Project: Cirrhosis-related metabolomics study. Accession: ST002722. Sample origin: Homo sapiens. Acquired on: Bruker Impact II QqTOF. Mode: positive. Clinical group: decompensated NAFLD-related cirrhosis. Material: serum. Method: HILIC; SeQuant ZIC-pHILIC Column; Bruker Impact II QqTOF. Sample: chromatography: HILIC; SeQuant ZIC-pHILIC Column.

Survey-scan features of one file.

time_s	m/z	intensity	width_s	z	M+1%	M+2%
967	169.096	1.7e3	17	-	-	-
967	112.076	4.5e2	8	-	-	-
970	332.140	1.2e3	24	-	-	-
970	929.201	8.5e2	15	-	-	-
970	684.261	7.1e2	11	-	-	-
970	783.096	1.4e3	17	1	36	-
970	101.107	1.4e3	14	-	-	-
970	611.208	8.4e2	17	2	59	-
973	636.991	1.4e3	19	-	-	-
973	175.120	7.0e2	14	-	-	-
973	697.012	2.4e3	24	1	40	-
973	538.159	7.0e2	13	-	-	-
974	462.927	9.8e2	28	-	-	-
974	402.905	8.5e2	30	-	-	-
974	681.850	5.3e2	9	-	-	-
974	611.215	9.1e2	14	-	-	-
974	610.948	5.6e2	4	-	-	-
974	623.949	4.3e2	10	-	-	-
976	548.911	2.1e3	32	-	-	-
977	565.937	1.1e3	34	-	-	-
977	420.917	1.0e3	28	-	-	-
978	102.092	5.5e2	20	-	-	-
979	549.917	5.6e2	20	-	-	-
981	446.894	5.8e2	14	-	-	-
982	175.028	4.8e2	12	-	-	-
983	311.201	5.6e2	12	-	-	-
984	521.953	6.4e2	26	-	-	-
985	173.986	5.8e2	33	-	-	-
985	623.944	4.6e2	7	-	-	-
986	315.231	6.7e2	14	-	-	-
992	83.022	5.9e2	7	-	-	-
993	682.999	6.2e2	13	-	-	-
993	158.997	4.8e2	6	-	-	-
995	265.187	2.6e3	13	-	-	-
995	379.003	5.4e2	8	-	-	-
996	119.090	4.8e2	6	-	-	-
998	189.135	2.3e3	16	-	-	-
999	315.230	4.7e2	7	-	-	-
1000	155.080	1.5e3	21	-	-	-
1001	102.127	4.5e2	5	-	-	-
